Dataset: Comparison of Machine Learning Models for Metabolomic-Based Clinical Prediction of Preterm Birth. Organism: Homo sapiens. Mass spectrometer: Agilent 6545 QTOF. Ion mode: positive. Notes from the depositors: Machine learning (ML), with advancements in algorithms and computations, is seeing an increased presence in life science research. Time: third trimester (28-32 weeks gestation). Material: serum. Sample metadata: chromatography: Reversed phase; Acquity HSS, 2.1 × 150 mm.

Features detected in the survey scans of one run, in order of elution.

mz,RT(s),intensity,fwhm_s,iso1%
157.083,43,9.4e2,30,-
74.032,45,6.5e2,3,-
91.014,45,2.5e3,3,-
126.998,45,1.6e3,3,17
168.025,45,1.2e3,3,-
73.532,45,3.6e3,3,-
68.982,45,1.1e3,4,-
82.014,45,6.0e2,3,-
66.018,46,1.1e3,4,-
130.086,46,3.3e3,2,-
116.070,46,1.1e3,2,-
133.097,46,1.0e3,2,-
309.165,46,9.9e2,2,-
146.081,46,8.3e2,2,-
156.077,46,2.1e3,5,-
310.186,47,7.9e2,2,-
169.094,47,1.7e3,4,-
204.956,47,9.5e2,2,-
220.934,47,9.4e2,3,-
243.940,47,7.1e2,3,-
189.160,47,2.3e3,4,-
272.944,47,1.2e3,3,-
288.921,47,1.1e3,3,-
170.092,48,9.8e2,5,-
212.040,48,6.3e2,4,-
259.063,49,9.6e2,4,-
287.069,49,7.1e2,3,-
327.050,49,2.7e3,3,-
177.061,49,8.6e2,3,-
427.149,49,5.9e2,1,-
906.823,49,3.9e3,2,10
974.811,49,2.6e3,2,11
200.040,49,1.1e3,3,-
242.925,50,3.9e3,3,-
668.868,50,1.4e3,2,-
736.854,50,1.4e3,2,-
446.885,50,1.1e3,2,-
600.880,50,8.5e2,2,-
872.828,50,8.3e2,2,-
310.912,50,6.6e2,3,-
514.874,50,6.1e2,2,-
448.178,50,2.4e3,1,-
454.202,50,1.3e3,2,-
378.899,50,9.8e2,3,-
221.018,50,3.6e3,3,-
484.052,50,2.7e3,3,-
420.883,51,4.7e3,1,-
352.896,51,3.3e3,2,-
488.871,51,2.8e3,1,-
556.858,51,2.2e3,1,-
624.845,51,2.0e3,1,-
692.832,51,1.9e3,1,-
422.881,51,1.1e3,1,-
490.868,51,7.7e2,1,-
284.909,51,1.6e3,1,-
410.854,51,1.4e3,1,-
412.852,51,1.1e3,1,-
354.893,51,1.0e3,1,-
546.829,51,1.0e3,1,-
552.040,51,9.2e2,2,-
478.841,51,9.0e2,2,-
232.896,51,8.5e2,3,-
553.166,51,8.1e2,3,-
614.816,51,7.7e2,1,-
342.867,51,9.5e2,2,-
274.880,51,8.8e2,3,-
344.864,51,7.1e2,2,-
400.826,52,7.4e2,2,-
402.823,52,7.6e2,2,-
364.052,52,7.2e2,3,-
206.894,52,2.0e3,3,-
317.157,52,1.3e3,2,-
208.890,52,1.1e3,3,-
391.120,52,6.2e2,1,-
264.851,53,7.7e2,3,-
266.849,53,7.8e2,2,-
392.794,53,6.4e2,2,-
340.046,54,1.0e3,8,-
219.026,54,1.2e3,4,-
383.115,55,2.0e3,6,-
430.695,55,1.0e3,3,-
129.102,55,8.7e2,7,-
193.154,55,7.6e2,2,-
80.947,55,3.5e3,7,-
338.050,55,3.3e3,8,-
227.124,55,2.8e3,2,-
314.778,55,1.5e3,3,-
432.692,55,1.1e3,3,-
316.775,55,9.1e2,4,-
96.922,55,8.8e2,5,-
154.059,55,8.0e2,3,-
370.740,55,7.1e2,4,-
60.055,55,6.9e2,3,-
177.134,55,5.9e2,8,-
256.820,55,3.2e3,4,-
254.823,55,2.2e3,4,-
198.862,55,1.8e3,4,-
258.817,55,1.2e3,4,-
374.733,55,1.2e3,4,-
312.781,55,8.2e2,4,-
488.654,55,7.8e2,2,-
139.087,55,7.7e2,9,-
434.689,55,6.7e2,3,-
490.650,55,6.6e2,3,-
196.865,56,1.8e3,4,-
372.736,56,1.2e3,4,-
138.053,56,1.1e3,14,-
82.944,56,1.1e3,8,-
396.008,56,6.3e2,7,-
187.155,56,6.0e2,2,-
318.968,56,1.0e3,7,-
376.927,56,8.1e2,6,-
74.097,56,3.2e3,4,-
995.096,56,9.8e2,3,-
261.011,57,1.0e3,7,-
227.188,57,7.8e2,7,-
183.162,57,6.1e2,3,-
191.040,57,1.1e3,8,-
169.058,57,1.1e3,9,-
116.107,57,9.5e2,9,-
320.966,57,6.7e2,6,-
214.142,57,6.2e2,4,-
162.050,58,1.0e3,3,-
143.118,58,9.8e2,6,-
158.118,58,2.9e3,6,10
153.102,58,2.3e3,6,-
218.156,58,9.3e2,7,-
270.957,58,8.6e2,4,-
277.215,58,8.2e2,3,-
251.196,58,8.1e2,3,-
148.133,58,7.9e2,6,-
276.216,58,3.0e3,4,-
123.092,58,1.4e3,5,-
174.150,58,1.3e3,6,-
208.154,58,1.2e3,6,-
302.121,58,8.1e2,4,-
130.122,58,6.8e2,6,-
154.085,59,2.7e3,7,-
180.101,59,2.4e3,6,12
204.123,59,1.3e3,8,-
176.128,59,7.5e2,9,-
215.139,59,6.1e2,8,-
213.123,59,1.4e3,7,-
174.122,59,8.6e2,6,-
172.133,59,7.2e2,7,-
224.127,59,6.7e2,6,-
166.084,59,3.9e3,10,-
203.141,59,8.1e2,8,-
178.086,59,6.2e2,8,-
173.092,60,4.4e3,8,-
147.076,60,2.4e3,13,-
188.128,60,1.4e3,9,-
158.154,60,1.3e3,7,-
141.068,60,8.2e2,9,-
182.081,61,1.4e3,9,-
241.154,61,1.4e3,7,-
169.035,61,3.2e3,8,-
150.058,61,2.0e3,9,-
170.079,61,7.2e2,8,-
337.145,61,6.6e2,8,-
120.065,61,1.2e3,13,-
219.083,61,1.0e3,8,-
262.128,61,1.0e3,9,-
305.119,61,1.0e3,8,-
156.077,61,9.2e2,10,-
173.042,62,9.2e2,10,-
152.070,62,6.3e2,13,-
251.102,62,6.3e2,7,-
214.070,62,2.8e3,8,-
280.138,62,2.1e3,4,-
198.074,62,1.3e3,11,-
186.112,62,1.3e3,8,-
159.028,62,9.1e2,9,-
172.096,62,8.9e2,9,-
187.108,62,8.6e2,8,-
137.046,62,7.6e2,9,-
225.123,62,6.4e2,7,-
130.086,62,4.3e3,9,9
199.117,62,4.3e3,8,-
231.084,62,2.3e3,9,-
289.089,62,1.3e3,10,-
208.069,62,1.2e3,9,-
220.117,62,1.2e3,9,-
190.107,62,1.1e3,9,-
240.083,62,1.1e3,9,-
133.079,62,1.1e3,10,-
179.081,62,8.5e2,8,-
216.097,62,8.0e2,10,-
291.104,62,7.0e2,7,-
126.055,63,2.6e3,18,-
117.074,63,1.5e3,11,-
128.070,63,8.9e2,9,-
142.047,63,8.0e2,7,-
217.118,63,7.4e2,7,-
218.102,63,4.2e3,11,-
187.057,63,2.6e3,12,-
260.113,63,1.9e3,10,-
229.118,63,1.4e3,7,-
127.047,63,1.3e3,9,-
232.117,63,1.0e3,8,-
